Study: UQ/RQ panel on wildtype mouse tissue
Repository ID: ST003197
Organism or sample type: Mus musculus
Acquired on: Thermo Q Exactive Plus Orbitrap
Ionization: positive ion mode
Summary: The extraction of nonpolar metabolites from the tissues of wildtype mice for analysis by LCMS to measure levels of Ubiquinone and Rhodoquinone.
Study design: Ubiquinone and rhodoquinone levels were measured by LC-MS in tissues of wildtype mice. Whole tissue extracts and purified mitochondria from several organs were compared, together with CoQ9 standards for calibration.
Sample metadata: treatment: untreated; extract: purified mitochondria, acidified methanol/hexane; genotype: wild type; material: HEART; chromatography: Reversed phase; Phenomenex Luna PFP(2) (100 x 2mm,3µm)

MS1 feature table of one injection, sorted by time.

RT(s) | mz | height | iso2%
558 | 693.470 | 1.5e4 | -
558 | 726.464 | 1.5e4 | -
558 | 721.497 | 1.6e4 | -
559 | 909.702 | 2.2e4 | -
559 | 920.711 | 1.9e4 | -
559 | 726.455 | 1.8e4 | -
559 | 639.618 | 1.8e4 | -
559 | 819.594 | 1.7e4 | -
559 | 767.532 | 1.9e4 | -
560 | 648.464 | 1.5e4 | -
560 | 706.513 | 1.5e4 | -
560 | 788.613 | 2.1e4 | -
560 | 757.465 | 1.4e4 | -
560 | 858.668 | 1.4e4 | -
560 | 751.533 | 1.9e4 | -
560 | 707.490 | 1.6e4 | -
560 | 659.506 | 1.6e4 | -
560 | 758.572 | 1.5e4 | -
560 | 869.700 | 2.1e4 | -
560 | 649.438 | 1.8e4 | -
561 | 701.404 | 2.8e4 | -
561 | 854.580 | 1.9e4 | -
561 | 776.580 | 1.8e4 | -
561 | 710.506 | 1.7e4 | -
561 | 863.612 | 1.6e4 | -
561 | 730.563 | 2.0e4 | -
561 | 792.582 | 2.0e4 | -
561 | 746.563 | 1.7e4 | -
561 | 610.630 | 5.5e4 | -
561 | 774.447 | 2.0e4 | -
561 | 727.466 | 1.9e4 | -
561 | 643.370 | 1.8e4 | -
561 | 880.620 | 1.7e4 | -
561 | 775.578 | 1.6e4 | -
561 | 893.705 | 3.9e4 | -
561 | 923.763 | 2.3e4 | -
561 | 917.704 | 2.1e4 | -
561 | 909.691 | 2.0e4 | -
561 | 911.714 | 1.9e4 | -
561 | 885.704 | 1.8e4 | -
561 | 774.585 | 1.7e4 | -
561 | 891.672 | 1.5e4 | -
562 | 648.474 | 1.5e4 | -
562 | 710.514 | 1.6e4 | -
562 | 780.559 | 1.4e4 | -
562 | 690.527 | 1.8e4 | -
563 | 793.606 | 1.9e4 | -
563 | 832.643 | 1.6e4 | -
563 | 819.594 | 1.6e4 | -
563 | 673.524 | 1.5e4 | -
563 | 610.629 | 5.8e4 | -
563 | 898.750 | 1.9e4 | -
563 | 713.439 | 1.5e4 | -
563 | 705.514 | 1.4e4 | -
563 | 677.484 | 1.8e4 | -
563 | 643.518 | 1.6e4 | -
563 | 919.719 | 3.1e4 | -
563 | 907.656 | 2.0e4 | -
563 | 744.582 | 1.9e4 | -
563 | 818.470 | 1.5e4 | -
563 | 910.699 | 1.5e4 | -
564 | 835.571 | 2.1e4 | -
564 | 710.511 | 1.9e4 | -
564 | 659.515 | 1.6e4 | -
564 | 617.468 | 1.6e4 | -
564 | 746.556 | 1.5e4 | -
564 | 748.551 | 2.4e4 | -
564 | 614.486 | 2.8e4 | -
564 | 732.557 | 2.6e4 | -
564 | 909.701 | 1.7e4 | -
564 | 685.410 | 6.1e4 | -
564 | 638.619 | 2.5e4 | -
564 | 884.691 | 1.8e4 | -
564 | 624.606 | 1.5e4 | -
564 | 689.534 | 1.4e4 | -
565 | 869.702 | 2.1e4 | -
565 | 869.710 | 1.7e4 | -
565 | 854.584 | 1.4e4 | -
565 | 746.560 | 1.5e4 | -
565 | 792.579 | 1.8e4 | -
565 | 700.558 | 1.7e4 | -
566 | 726.455 | 1.8e4 | -
566 | 863.613 | 1.8e4 | -
566 | 780.560 | 1.4e4 | -
566 | 921.730 | 4.0e4 | -
566 | 869.708 | 2.8e4 | -
566 | 666.636 | 2.7e4 | -
566 | 894.708 | 2.2e4 | -
566 | 645.504 | 1.9e4 | -
566 | 867.692 | 1.8e4 | -
566 | 690.528 | 1.7e4 | -
566 | 871.721 | 1.5e4 | -
566 | 693.458 | 1.5e4 | -
567 | 834.594 | 1.8e4 | -
567 | 617.469 | 1.5e4 | -
567 | 643.525 | 1.4e4 | -
567 | 724.516 | 1.5e4 | -
567 | 638.620 | 2.5e4 | -
567 | 854.575 | 1.7e4 | -
567 | 638.641 | 2.4e4 | -
567 | 750.520 | 2.2e4 | -
567 | 610.629 | 5.4e4 | -
567 | 814.643 | 1.6e4 | -
567 | 757.466 | 1.5e4 | -
568 | 631.547 | 3.6e4 | -
568 | 730.423 | 3.2e4 | -
568 | 922.735 | 2.5e4 | -
568 | 835.579 | 2.4e4 | -
568 | 911.711 | 2.4e4 | -
568 | 702.535 | 2.3e4 | -
568 | 907.657 | 2.3e4 | -
568 | 774.449 | 2.1e4 | -
568 | 870.718 | 1.9e4 | -
568 | 727.469 | 1.9e4 | -
568 | 935.699 | 1.9e4 | -
568 | 707.481 | 1.7e4 | -
568 | 819.601 | 1.7e4 | -
568 | 669.624 | 2.3e4 | -
568 | 710.508 | 1.7e4 | -
568 | 732.555 | 2.4e4 | -
568 | 751.536 | 2.0e4 | -
568 | 673.532 | 1.8e4 | -
568 | 885.697 | 1.8e4 | -
569 | 923.748 | 1.8e4 | -
569 | 791.546 | 1.5e4 | -
569 | 790.585 | 1.6e4 | -
569 | 863.622 | 2.0e4 | -
569 | 649.442 | 1.7e4 | -
569 | 884.697 | 1.5e4 | -
569 | 686.418 | 3.8e4 | -
569 | 723.510 | 3.3e4 | -
569 | 879.612 | 2.7e4 | -
569 | 638.645 | 2.7e4 | -
569 | 920.710 | 2.4e4 | -
569 | 907.665 | 2.2e4 | -
569 | 792.579 | 2.1e4 | -
569 | 836.583 | 2.0e4 | -
569 | 918.698 | 1.6e4 | -
569 | 762.561 | 1.5e4 | -
569 | 749.540 | 1.5e4 | -
569 | 945.721 | 1.4e4 | -
570 | 907.646 | 1.7e4 | -
570 | 774.570 | 1.6e4 | -
570 | 797.532 | 1.5e4 | -
570 | 610.630 | 5.5e4 | -
570 | 611.619 | 2.9e4 | -
570 | 835.579 | 2.1e4 | -
570 | 883.684 | 2.0e4 | -
570 | 748.544 | 1.9e4 | -
570 | 746.560 | 1.7e4 | -
570 | 819.591 | 1.5e4 | -
570 | 744.576 | 1.6e4 | -
571 | 661.505 | 2.7e4 | -
571 | 730.553 | 2.2e4 | -
571 | 858.666 | 1.7e4 | -
571 | 885.689 | 1.6e4 | -
572 | 751.534 | 1.8e4 | -
572 | 726.463 | 1.7e4 | -
572 | 923.763 | 2.1e4 | -
572 | 791.557 | 1.8e4 | -
572 | 693.476 | 1.6e4 | -
572 | 790.587 | 1.5e4 | -
572 | 638.642 | 2.3e4 | -
572 | 673.527 | 1.7e4 | -
572 | 701.409 | 3.6e4 | -
572 | 880.614 | 1.7e4 | -
573 | 666.464 | 1.7e4 | -
573 | 748.554 | 2.0e4 | -
573 | 909.695 | 1.9e4 | -
573 | 686.418 | 3.3e4 | -
573 | 710.509 | 1.8e4 | -
573 | 751.527 | 2.0e4 | -
573 | 792.580 | 1.9e4 | -
573 | 885.705 | 1.5e4 | -
574 | 610.616 | 5.8e4 | -
574 | 682.487 | 2.0e4 | -
574 | 746.566 | 1.5e4 | -
574 | 811.566 | 1.4e4 | -
574 | 730.563 | 2.0e4 | -
574 | 717.554 | 1.5e4 | -
574 | 789.899 | 1.5e4 | -
574 | 837.589 | 1.5e4 | -
574 | 835.587 | 2.0e4 | -
574 | 601.468 | 1.9e4 | -
575 | 751.541 | 1.7e4 | -
575 | 726.454 | 1.8e4 | -
575 | 643.522 | 1.4e4 | -
575 | 836.584 | 1.9e4 | -
575 | 687.409 | 1.6e4 | -
575 | 885.689 | 1.6e4 | -
575 | 677.476 | 1.5e4 | -
575 | 898.754 | 1.5e4 | -
576 | 893.699 | 2.4e4 | -
576 | 748.550 | 1.9e4 | -
576 | 638.620 | 2.6e4 | -
576 | 753.510 | 2.2e4 | -
576 | 863.617 | 1.6e4 | -
576 | 818.470 | 1.4e4 | -
576 | 700.559 | 1.6e4 | -
577 | 730.564 | 2.1e4 | -
577 | 690.523 | 1.5e4 | -
577 | 937.721 | 1.4e4 | -
577 | 885.705 | 1.4e4 | -
577 | 834.595 | 1.8e4 | -
577 | 749.545 | 1.5e4 | -
577 | 884.684 | 1.4e4 | -
577 | 605.418 | 1.9e4 | -
577 | 907.665 | 1.8e4 | -
577 | 710.507 | 1.7e4 | -
577 | 774.585 | 1.8e4 | -
577 | 869.714 | 1.7e4 | -
577 | 677.483 | 1.5e4 | -
577 | 648.475 | 1.5e4 | -
578 | 611.634 | 2.4e4 | -
578 | 669.427 | 2.7e4 | -
578 | 909.701 | 2.0e4 | -
578 | 751.522 | 1.9e4 | -
578 | 677.489 | 1.7e4 | -
578 | 659.510 | 1.7e4 | -
578 | 726.454 | 1.5e4 | -
578 | 701.404 | 2.4e4 | -
578 | 748.546 | 2.2e4 | -
578 | 649.447 | 1.8e4 | -
578 | 705.510 | 1.5e4 | -
578 | 655.382 | 1.4e4 | -
579 | 923.751 | 1.4e4 | -
579 | 638.643 | 2.4e4 | -
579 | 649.441 | 1.8e4 | -
579 | 751.533 | 1.7e4 | -
579 | 885.701 | 1.5e4 | -
579 | 911.707 | 1.8e4 | -
579 | 935.883 | 1.7e4 | -
579 | 923.767 | 1.7e4 | -
579 | 737.551 | 2.7e4 | -
580 | 879.608 | 1.8e4 | -
580 | 934.884 | 2.5e4 | -
580 | 701.399 | 1.8e4 | -
580 | 677.480 | 1.4e4 | -
581 | 731.493 | 2.1e4 | -
581 | 885.696 | 1.4e4 | -
581 | 617.471 | 1.5e4 | -
581 | 610.617 | 5.2e4 | -
581 | 907.662 | 1.7e4 | -
581 | 659.515 | 1.5e4 | -
581 | 700.561 | 1.4e4 | -
581 | 686.407 | 4.0e4 | -
581 | 810.554 | 3.1e4 | -
581 | 669.426 | 2.6e4 | -
581 | 713.449 | 2.2e4 | -
581 | 639.407 | 1.8e4 | -
581 | 707.489 | 1.5e4 | -
581 | 610.631 | 5.9e4 | -
581 | 767.533 | 2.1e4 | -
581 | 727.464 | 2.0e4 | -
581 | 639.653 | 1.5e4 | -
582 | 696.436 | 4.5e4 | -
582 | 701.397 | 4.2e4 | -
582 | 796.537 | 4.0e4 | -
582 | 740.460 | 3.4e4 | -
582 | 604.349 | 2.7e4 | -
582 | 653.426 | 2.5e4 | -
582 | 753.514 | 2.4e4 | -
582 | 704.517 | 2.1e4 | -
582 | 683.427 | 1.8e4 | -
582 | 880.626 | 1.8e4 | -
582 | 648.368 | 1.7e4 | -
582 | 607.382 | 1.6e4 | -
582 | 613.343 | 4.6e4 | -
582 | 657.369 | 2.9e4 | -
582 | 840.551 | 1.9e4 | -
582 | 797.517 | 1.6e4 | -
582 | 733.545 | 1.5e4 | -
582 | 629.317 | 1.5e4 | -
582 | 854.585 | 3.0e4 | -
582 | 922.743 | 2.5e4 | -
582 | 745.429 | 1.8e4 | -
582 | 780.556 | 3.7e4 | -
582 | 861.476 | 3.3e4 | -
582 | 856.576 | 2.9e4 | -
582 | 638.656 | 2.3e4 | -
582 | 643.400 | 1.8e4 | -
582 | 731.444 | 1.7e4 | -
582 | 601.859 | 1.5e4 | -
582 | 775.576 | 1.5e4 | -
582 | 892.682 | 1.4e4 | -
582 | 877.497 | 1.4e4 | -
582 | 768.551 | 4.4e4 | -
582 | 816.658 | 3.1e4 | -
582 | 841.549 | 1.9e4 | -
582 | 898.599 | 1.7e4 | -
582 | 757.456 | 1.5e4 | -
583 | 870.717 | 3.0e4 | -
583 | 796.550 | 3.0e4 | -
583 | 738.505 | 2.2e4 | -
583 | 871.711 | 2.2e4 | -
583 | 770.560 | 2.1e4 | -
583 | 910.512 | 2.0e4 | -
583 | 928.511 | 1.7e4 | -
583 | 812.630 | 3.9e4 | -
583 | 832.578 | 3.7e4 | -
583 | 774.548 | 2.8e4 | -
583 | 909.492 | 2.2e4 | -
583 | 929.519 | 1.7e4 | -
583 | 667.666 | 1.6e4 | -
583 | 876.528 | 1.5e4 | -
583 | 817.466 | 1.5e4 | -
583 | 794.578 | 4.5e4 | -
583 | 937.531 | 4.4e4 | -
583 | 746.560 | 3.2e4 | -
583 | 818.600 | 3.1e4 | -
583 | 613.720 | 3.1e4 | -
583 | 611.718 | 3.0e4 | -
583 | 680.689 | 2.7e4 | -
583 | 952.791 | 2.5e4 | -
583 | 606.787 | 2.3e4 | -
583 | 889.516 | 2.0e4 | -
583 | 668.652 | 1.5e4 | -
583 | 776.551 | 4.2e4 | -
583 | 863.513 | 2.5e4 | -
583 | 821.583 | 2.2e4 | -
583 | 658.696 | 2.1e4 | -
583 | 900.563 | 2.0e4 | -
583 | 716.669 | 1.7e4 | -
583 | 666.661 | 1.7e4 | -
583 | 708.688 | 1.6e4 | -
583 | 605.785 | 1.5e4 | -
583 | 622.748 | 5.0e4 | -
583 | 631.781 | 4.7e4 | -
583 | 648.674 | 3.2e4 | -
583 | 624.737 | 2.7e4 | -
583 | 676.686 | 2.6e4 | -
583 | 678.696 | 2.4e4 | -
583 | 922.528 | 2.2e4 | -
583 | 659.704 | 2.0e4 | -
583 | 696.659 | 1.9e4 | -
583 | 607.779 | 1.8e4 | -
583 | 661.716 | 1.8e4 | -
583 | 935.522 | 1.7e4 | -
583 | 675.687 | 1.6e4 | -
583 | 781.435 | 1.6e4 | -
583 | 953.773 | 1.5e4 | -
583 | 632.777 | 5.3e4 | -
583 | 621.751 | 5.0e4 | -
583 | 679.693 | 3.5e4 | -
583 | 612.720 | 3.3e4 | -
583 | 938.534 | 3.1e4 | -
583 | 630.788 | 2.8e4 | -
583 | 689.730 | 2.8e4 | -
583 | 636.767 | 2.5e4 | -
583 | 700.770 | 2.5e4 | -
583 | 614.719 | 2.3e4 | -
583 | 697.658 | 2.3e4 | -
583 | 677.697 | 2.3e4 | -
583 | 732.418 | 2.3e4 | -
583 | 634.771 | 2.0e4 | -
583 | 635.764 | 1.9e4 | -
583 | 699.756 | 1.8e4 | -
583 | 696.669 | 1.7e4 | -
583 | 879.609 | 1.7e4 | -
583 | 619.314 | 1.6e4 | -
583 | 866.654 | 1.6e4 | -
583 | 646.681 | 1.4e4 | -
583 | 623.742 | 4.1e4 | -
583 | 927.765 | 3.9e4 | -
583 | 690.733 | 3.3e4 | -
583 | 649.675 | 2.5e4 | -
583 | 688.738 | 2.1e4 | -
583 | 657.698 | 1.7e4 | -
583 | 663.338 | 1.6e4 | -
583 | 847.480 | 1.6e4 | -
583 | 891.530 | 1.5e4 | -
583 | 705.705 | 1.5e4 | -
584 | 620.758 | 2.4e4 | -
584 | 886.776 | 1.9e4 | -
584 | 952.570 | 1.9e4 | -
584 | 629.790 | 1.8e4 | -
584 | 914.581 | 1.8e4 | -
584 | 619.767 | 1.8e4 | -
584 | 682.687 | 1.7e4 | -
584 | 875.513 | 1.6e4 | -
584 | 618.779 | 1.5e4 | -
584 | 949.564 | 5.2e4 | -
584 | 691.734 | 2.8e4 | -
584 | 633.776 | 2.8e4 | -
584 | 965.569 | 2.3e4 | -
584 | 602.788 | 2.1e4 | -
584 | 662.725 | 2.0e4 | -
584 | 862.509 | 2.0e4 | -
584 | 635.776 | 2.0e4 | -
584 | 842.665 | 1.9e4 | -
584 | 692.722 | 1.9e4 | -
584 | 610.719 | 1.8e4 | -
584 | 940.540 | 1.6e4 | -
584 | 625.394 | 1.5e4 | -
584 | 746.577 | 2.2e4 | -
584 | 910.491 | 2.0e4 | -
584 | 848.629 | 1.9e4 | -
584 | 657.986 | 1.6e4 | -
584 | 618.799 | 1.6e4 | -
584 | 911.519 | 1.6e4 | -
